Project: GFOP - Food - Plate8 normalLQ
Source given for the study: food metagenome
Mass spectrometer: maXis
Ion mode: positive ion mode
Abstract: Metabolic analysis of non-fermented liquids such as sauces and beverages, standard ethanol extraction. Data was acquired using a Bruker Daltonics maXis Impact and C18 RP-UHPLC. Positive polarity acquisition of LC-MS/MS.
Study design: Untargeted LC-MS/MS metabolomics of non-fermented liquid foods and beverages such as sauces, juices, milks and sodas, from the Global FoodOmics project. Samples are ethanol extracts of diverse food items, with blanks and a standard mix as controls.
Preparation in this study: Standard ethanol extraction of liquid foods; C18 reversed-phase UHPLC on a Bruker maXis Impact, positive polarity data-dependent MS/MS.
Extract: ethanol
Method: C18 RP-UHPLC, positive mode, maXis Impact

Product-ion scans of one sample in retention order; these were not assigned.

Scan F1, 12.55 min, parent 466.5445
214.257 (3), 215.262 (1), 242.291 (1), 296.338 (1), 298.354 (3), 464.529 (18), 466.544 (100)

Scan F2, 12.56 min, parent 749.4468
746.431 (1), 746.598 (1), 747.431 (1), 747.576 (16), 747.758 (4), 747.921 (1), 749.445 (100)

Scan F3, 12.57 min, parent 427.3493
387.242 (1), 424.496 (6), 425.499 (4), 427.348 (100)

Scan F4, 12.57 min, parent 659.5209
383.330 (1), 655.949 (4), 656.203 (5), 656.395 (1), 656.453 (7), 656.556 (1), 656.700 (3), 656.897 (1), 656.956 (3), 657.213 (1), 657.393 (1), 657.468 (2), 657.558 (1), 657.794 (1), 659.521 (100)

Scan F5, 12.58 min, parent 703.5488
147.050 (1), 184.173 (8), 185.175 (1), 233.123 (1), 283.038 (1), 285.046 (1), 509.310 (2), 510.305 (1), 520.430 (2), 521.438 (1), 689.217 (1), 699.976 (8), 700.227 (14), 700.480 (11), 700.730 (9), 700.982 (4), 701.236 (1), 701.403 (1), 701.487 (1), 701.565 (7), 701.928 (1), 703.548 (100)

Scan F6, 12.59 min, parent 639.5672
637.469 (1), 637.967 (1), 639.567 (100)

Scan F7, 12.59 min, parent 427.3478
387.246 (1), 424.498 (8), 425.296 (1), 425.365 (1), 425.496 (4), 427.348 (100)

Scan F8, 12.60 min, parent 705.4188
184.173 (4), 520.431 (1), 702.407 (1), 702.570 (2), 703.547 (41), 703.733 (1), 705.419 (100)

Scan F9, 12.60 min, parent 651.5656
315.185 (4), 316.186 (1), 616.464 (2), 616.961 (1), 647.488 (1), 648.462 (1), 648.507 (1), 648.953 (1), 649.457 (1), 649.551 (3), 651.567 (100)

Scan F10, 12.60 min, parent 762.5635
223.067 (1), 241.224 (1), 257.254 (1), 315.297 (1), 565.322 (1), 740.194 (3), 740.516 (3), 740.855 (2), 741.193 (1), 747.494 (1), 747.762 (1), 758.763 (2), 759.016 (5), 759.268 (4), 759.450 (1), 759.521 (3), 759.608 (3), 759.774 (1), 759.966 (1), 760.466 (1), 760.613 (2), 762.564 (100)

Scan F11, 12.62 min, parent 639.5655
637.468 (3), 637.971 (2), 639.566 (100)

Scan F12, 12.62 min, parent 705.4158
184.173 (5), 520.426 (1), 688.976 (1), 689.228 (1), 701.568 (1), 702.570 (2), 702.890 (1), 703.410 (2), 703.547 (62), 703.734 (3), 703.881 (1), 705.418 (100)

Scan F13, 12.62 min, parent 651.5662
268.269 (1), 315.183 (4), 316.185 (1), 616.463 (1), 616.968 (1), 648.465 (1), 648.495 (2), 648.959 (1), 649.443 (2), 649.548 (2), 651.566 (100)

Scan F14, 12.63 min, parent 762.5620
169.198 (1), 241.216 (1), 726.002 (1), 726.491 (1), 740.185 (2), 740.517 (3), 740.856 (1), 741.181 (1), 747.508 (1), 747.768 (1), 748.010 (1), 758.763 (3), 759.018 (6), 759.261 (3), 759.442 (1), 759.518 (2), 759.617 (2), 759.774 (1), 760.460 (1), 760.603 (1), 760.951 (1), 762.561 (100)

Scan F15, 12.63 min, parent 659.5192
655.949 (4), 656.198 (8), 656.453 (11), 656.700 (7), 656.771 (1), 656.883 (1), 656.956 (2), 657.205 (1), 657.373 (1), 657.464 (2), 657.543 (1), 657.801 (1), 659.518 (100)

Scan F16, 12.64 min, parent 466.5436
214.257 (2), 242.285 (1), 270.321 (1), 298.352 (2), 464.528 (11), 466.544 (100)

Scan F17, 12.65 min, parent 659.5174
655.949 (5), 656.196 (10), 656.451 (14), 656.545 (1), 656.698 (6), 656.779 (1), 656.953 (4), 657.205 (1), 657.389 (1), 657.458 (1), 657.543 (1), 657.787 (1), 657.980 (1), 659.519 (100)

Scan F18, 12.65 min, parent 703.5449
184.174 (11), 520.431 (3), 521.434 (1), 667.211 (1), 667.503 (2), 668.002 (1), 668.513 (1), 688.972 (1), 689.217 (2), 689.722 (1), 699.972 (6), 700.228 (8), 700.478 (12), 700.728 (6), 700.912 (1), 700.980 (3), 701.228 (1), 701.408 (1), 701.562 (10), 701.928 (1), 702.010 (1), 703.547 (100)

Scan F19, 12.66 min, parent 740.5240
189.100 (1), 240.237 (1), 489.328 (2), 496.342 (2), 509.309 (2), 725.494 (3), 725.749 (2), 725.995 (2), 726.239 (1), 736.749 (11), 737.003 (14), 737.251 (15), 737.443 (2), 737.505 (8), 737.601 (5), 737.763 (2), 737.956 (2), 738.462 (2), 738.516 (2), 738.615 (2), 738.939 (1), 740.529 (100)

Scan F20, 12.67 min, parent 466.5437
214.256 (2), 242.291 (1), 270.319 (1), 296.337 (1), 298.353 (2), 464.529 (9), 466.544 (100)

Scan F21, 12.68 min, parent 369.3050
324.338 (4), 369.305 (100)

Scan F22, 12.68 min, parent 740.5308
175.137 (1), 409.279 (1), 509.308 (1), 525.366 (1), 725.495 (2), 725.743 (3), 725.994 (2), 726.244 (2), 736.496 (1), 736.569 (1), 736.752 (8), 737.001 (13), 737.252 (9), 737.448 (3), 737.501 (9), 737.608 (3), 737.752 (3), 737.956 (1), 738.439 (2), 738.604 (1), 738.933 (1), 740.536 (100)

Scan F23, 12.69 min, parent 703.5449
133.090 (1), 184.173 (12), 233.125 (1), 509.305 (2), 520.430 (2), 667.496 (3), 668.001 (2), 668.503 (2), 688.958 (1), 689.220 (1), 689.472 (1), 699.979 (3), 700.227 (6), 700.475 (8), 700.728 (4), 700.985 (2), 701.395 (1), 701.510 (3), 701.566 (10), 701.915 (1), 702.016 (1), 703.547 (100)

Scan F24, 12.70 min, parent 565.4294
562.404 (1), 563.386 (1), 563.513 (6), 565.429 (100)

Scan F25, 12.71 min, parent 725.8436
380.250 (2), 389.264 (1), 409.272 (2), 438.297 (2), 447.303 (2), 467.316 (2), 467.820 (1), 496.340 (2), 496.840 (1), 505.344 (2), 525.363 (2), 679.469 (1), 689.518 (2), 690.014 (1), 722.416 (3), 722.971 (1), 723.412 (3), 723.524 (5), 723.617 (1), 723.912 (1), 724.024 (4), 725.843 (100)

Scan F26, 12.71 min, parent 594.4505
195.125 (1), 271.267 (1), 590.915 (1), 591.410 (2), 591.462 (1), 592.395 (1), 592.460 (1), 592.541 (1), 594.450 (100)

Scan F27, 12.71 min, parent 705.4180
184.173 (10), 185.175 (1), 520.432 (2), 521.432 (1), 668.505 (2), 689.480 (1), 702.400 (2), 702.524 (1), 702.573 (2), 702.904 (1), 703.023 (1), 703.332 (1), 703.489 (23), 703.547 (100), 703.731 (23), 703.897 (2), 705.417 (67)

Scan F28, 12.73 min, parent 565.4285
562.395 (1), 563.386 (1), 563.512 (14), 565.428 (100)

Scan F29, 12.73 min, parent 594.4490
89.063 (1), 133.088 (2), 151.098 (1), 195.127 (4), 289.167 (1), 399.313 (1), 590.905 (1), 591.418 (2), 591.519 (1), 594.450 (100)

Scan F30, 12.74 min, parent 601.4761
295.267 (1), 351.290 (1), 565.426 (1), 597.550 (1), 597.920 (1), 598.168 (1), 598.415 (1), 598.541 (2), 598.765 (1), 599.435 (1), 599.492 (1), 599.760 (1), 601.476 (100)

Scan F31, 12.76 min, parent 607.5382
271.157 (4), 351.292 (2), 604.423 (3), 604.923 (2), 605.522 (87), 605.921 (1), 607.537 (100)

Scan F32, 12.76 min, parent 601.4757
117.093 (1), 295.266 (1), 351.293 (1), 565.425 (2), 597.544 (1), 597.918 (1), 598.155 (1), 598.430 (1), 598.547 (4), 598.760 (1), 598.917 (1), 599.098 (1), 599.426 (1), 599.498 (1), 599.557 (1), 601.475 (100)

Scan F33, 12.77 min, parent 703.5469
117.093 (1), 184.174 (12), 185.177 (1), 240.238 (1), 489.318 (1), 520.428 (3), 521.444 (1), 667.500 (7), 667.999 (4), 668.501 (2), 689.477 (1), 699.975 (1), 700.232 (1), 700.476 (2), 700.737 (1), 701.435 (2), 701.568 (8), 701.899 (1), 702.014 (2), 703.546 (100)

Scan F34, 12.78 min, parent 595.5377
593.444 (2), 593.946 (1), 595.538 (100)

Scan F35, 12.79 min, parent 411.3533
214.257 (4), 242.290 (2), 411.351 (100)

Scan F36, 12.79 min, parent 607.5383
201.114 (1), 271.155 (6), 351.293 (1), 604.434 (4), 604.933 (2), 605.428 (3), 605.522 (34), 605.883 (1), 605.920 (1), 607.538 (100)

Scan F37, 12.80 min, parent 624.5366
423.353 (10), 424.355 (3), 478.002 (2), 540.016 (5), 558.022 (2), 622.040 (48), 622.940 (2), 624.537 (100)

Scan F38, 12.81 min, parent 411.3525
214.255 (2), 242.286 (4), 411.352 (100)

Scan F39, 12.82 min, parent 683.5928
71.088 (1), 213.224 (1), 369.308 (1), 399.319 (1), 413.334 (1), 453.362 (1), 481.396 (1), 666.948 (1), 667.201 (1), 667.454 (1), 680.395 (1), 680.446 (1), 680.509 (2), 680.872 (1), 681.353 (1), 681.394 (1), 681.466 (9), 681.576 (47), 681.715 (16), 681.890 (1), 681.967 (9), 683.591 (100)

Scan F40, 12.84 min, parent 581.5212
297.242 (1), 311.262 (2), 325.278 (1), 578.431 (1), 578.935 (1), 579.362 (1), 579.447 (1), 579.951 (1), 581.522 (100)

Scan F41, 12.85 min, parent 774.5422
117.093 (2), 424.274 (1), 467.319 (1), 569.382 (1), 679.467 (1), 703.543 (1), 725.494 (2), 725.849 (2), 740.508 (1), 740.550 (2), 741.050 (1), 741.557 (1), 758.771 (1), 762.262 (1), 762.764 (1), 770.636 (1), 770.912 (1), 771.398 (2), 771.623 (1), 772.389 (1), 773.024 (14), 774.543 (100)

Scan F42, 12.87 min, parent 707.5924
184.173 (4), 185.178 (1), 453.361 (2), 454.370 (1), 692.471 (2), 692.726 (3), 692.976 (4), 693.224 (1), 703.544 (4), 703.729 (4), 703.980 (18), 704.231 (11), 704.388 (1), 704.493 (9), 704.550 (43), 704.732 (3), 704.872 (1), 704.988 (1), 705.284 (1), 705.414 (2), 705.547 (13), 707.594 (100)

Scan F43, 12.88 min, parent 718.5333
117.090 (1), 240.239 (1), 329.309 (1), 389.256 (1), 409.276 (1), 438.299 (1), 467.318 (1), 703.477 (3), 703.732 (3), 703.979 (4), 704.228 (1), 704.475 (2), 714.737 (5), 714.988 (18), 715.238 (15), 715.490 (9), 715.591 (2), 715.736 (3), 715.982 (1), 716.520 (1), 716.933 (1), 718.535 (100)

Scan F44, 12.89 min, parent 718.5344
409.274 (1), 438.292 (1), 496.342 (1), 681.473 (1), 681.963 (1), 703.475 (3), 703.733 (3), 703.982 (1), 704.231 (1), 704.481 (1), 714.481 (1), 714.739 (5), 714.987 (17), 715.239 (14), 715.351 (1), 715.491 (7), 715.737 (4), 715.994 (1), 716.418 (1), 716.540 (1), 716.923 (1), 718.534 (100)

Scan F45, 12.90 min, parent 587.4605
195.124 (1), 583.901 (1), 584.079 (1), 584.429 (1), 585.481 (27), 585.953 (1), 587.460 (100)

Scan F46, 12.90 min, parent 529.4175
527.438 (64), 529.417 (100)

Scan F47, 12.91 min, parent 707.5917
184.173 (10), 373.220 (2), 692.467 (8), 692.722 (7), 692.976 (11), 693.221 (5), 703.551 (9), 703.729 (10), 703.894 (2), 703.981 (47), 704.234 (27), 704.391 (4), 704.490 (25), 704.550 (76), 704.734 (8), 704.865 (2), 704.961 (3), 705.255 (3), 705.399 (4), 705.433 (5), 705.543 (27), 707.592 (100)

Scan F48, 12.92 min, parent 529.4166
527.320 (1), 527.437 (71), 529.416 (100)

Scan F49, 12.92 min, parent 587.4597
584.232 (1), 584.934 (1), 585.480 (32), 585.877 (1), 585.937 (1), 587.460 (100)

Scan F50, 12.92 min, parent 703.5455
184.172 (8), 185.177 (1), 240.238 (1), 409.269 (1), 438.288 (1), 460.302 (1), 520.429 (3), 667.501 (2), 668.006 (2), 692.476 (1), 700.000 (1), 700.414 (1), 700.462 (1), 701.418 (2), 701.513 (5), 701.566 (10), 701.925 (2), 702.014 (3), 703.545 (100)

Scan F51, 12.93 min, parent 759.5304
409.276 (1), 438.293 (2), 447.295 (2), 460.307 (3), 467.322 (2), 489.329 (1), 496.342 (1), 505.352 (1), 689.534 (1), 714.727 (2), 725.745 (2), 739.999 (3), 740.258 (4), 740.505 (4), 740.752 (3), 755.913 (2), 756.399 (2), 757.530 (1), 759.531 (100)

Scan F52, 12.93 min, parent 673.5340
177.113 (1), 634.198 (1), 669.338 (1), 669.843 (1), 669.986 (1), 670.043 (1), 670.163 (1), 670.456 (23), 670.707 (26), 670.850 (1), 670.959 (24), 671.209 (15), 671.408 (2), 671.462 (7), 671.566 (1), 671.711 (4), 671.923 (2), 673.535 (100)

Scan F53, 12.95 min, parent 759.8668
99.083 (1), 117.092 (1), 175.138 (1), 431.283 (1), 460.309 (1), 467.320 (1), 489.331 (1), 496.337 (1), 497.329 (1), 518.855 (1), 525.361 (1), 547.369 (1), 725.744 (1), 740.007 (3), 740.256 (4), 740.513 (4), 740.744 (2), 756.410 (1), 757.529 (1), 759.866 (100)

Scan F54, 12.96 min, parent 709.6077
186.128 (1), 233.179 (1), 373.227 (2), 500.339 (1), 577.715 (1), 593.373 (1), 670.711 (1), 692.471 (2), 692.721 (4), 692.972 (3), 693.222 (2), 693.716 (1), 705.540 (1), 705.834 (1), 706.528 (3), 707.375 (1), 707.430 (2), 707.510 (3), 707.590 (6), 707.923 (1), 707.979 (1), 709.607 (100)

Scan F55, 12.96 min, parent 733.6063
212.203 (1), 447.300 (1), 453.359 (3), 496.341 (1), 692.466 (1), 692.722 (2), 714.488 (2), 714.734 (3), 714.987 (4), 715.237 (2), 729.744 (1), 729.998 (1), 730.250 (1), 730.424 (1), 730.521 (1), 731.036 (1), 731.440 (3), 731.576 (33), 731.939 (1), 732.033 (2), 732.079 (1), 733.605 (100)

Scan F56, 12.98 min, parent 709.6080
373.228 (2), 374.228 (1), 438.286 (1), 500.324 (1), 525.358 (1), 670.954 (1), 692.471 (3), 692.726 (4), 692.980 (3), 693.229 (1), 693.479 (1), 699.425 (1), 705.555 (1), 706.521 (4), 706.833 (1), 706.994 (1), 707.427 (1), 707.514 (2), 707.595 (4), 707.725 (1), 707.989 (1), 709.606 (100)

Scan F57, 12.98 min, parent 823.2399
438.295 (1), 467.313 (1), 468.300 (1), 525.364 (1), 563.377 (1), 737.513 (1), 740.000 (1), 774.873 (1), 791.580 (2), 792.076 (2), 819.482 (2), 819.632 (17), 819.971 (1), 820.458 (4), 820.635 (14), 820.804 (8), 820.954 (3), 821.051 (6), 821.307 (3), 821.435 (3), 821.612 (18), 823.238 (100)

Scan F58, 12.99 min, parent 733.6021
453.363 (3), 692.715 (2), 692.973 (3), 703.989 (2), 714.479 (3), 714.732 (7), 714.984 (4), 715.239 (3), 717.988 (2), 718.243 (2), 729.751 (2), 729.997 (5), 730.251 (3), 730.409 (2), 730.510 (4), 730.909 (2), 731.040 (2), 731.430 (3), 731.577 (59), 731.910 (2), 732.028 (2), 733.603 (100)

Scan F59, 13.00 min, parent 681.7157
99.082 (2), 117.092 (2), 431.284 (2), 453.296 (2), 612.919 (2), 645.475 (4), 645.976 (3), 646.481 (2), 678.458 (2), 678.527 (4), 678.575 (3), 678.649 (3), 678.853 (4), 678.939 (2), 678.973 (2), 679.052 (6), 679.266 (3), 679.489 (17), 679.586 (2), 679.900 (2), 679.995 (8), 681.714 (100)

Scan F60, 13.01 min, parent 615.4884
611.921 (2), 612.172 (2), 612.346 (1), 612.426 (6), 612.669 (2), 612.926 (3), 613.354 (1), 613.466 (1), 613.508 (1), 613.957 (1), 615.490 (100)

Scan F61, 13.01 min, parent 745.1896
117.093 (2), 351.226 (2), 409.270 (2), 438.288 (2), 447.294 (2), 467.316 (2), 496.339 (3), 703.721 (2), 725.745 (3), 728.993 (2), 729.247 (4), 729.494 (3), 729.744 (3), 730.003 (2), 737.508 (2), 741.550 (8), 741.631 (12), 742.055 (4), 742.632 (10), 743.521 (2), 743.642 (3), 745.188 (100)

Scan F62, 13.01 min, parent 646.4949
239.154 (4), 643.521 (36), 643.988 (2), 644.478 (25), 644.521 (16), 644.951 (12), 644.969 (13), 646.497 (100)

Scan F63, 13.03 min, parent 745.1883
313.203 (2), 380.250 (2), 409.280 (2), 438.296 (3), 467.315 (3), 496.333 (3), 496.840 (2), 603.552 (3), 679.477 (2), 703.736 (2), 728.995 (3), 729.243 (5), 729.495 (4), 729.751 (2), 737.516 (2), 741.256 (2), 741.550 (6), 741.635 (15), 742.046 (3), 742.634 (9), 743.641 (3), 745.187 (100)
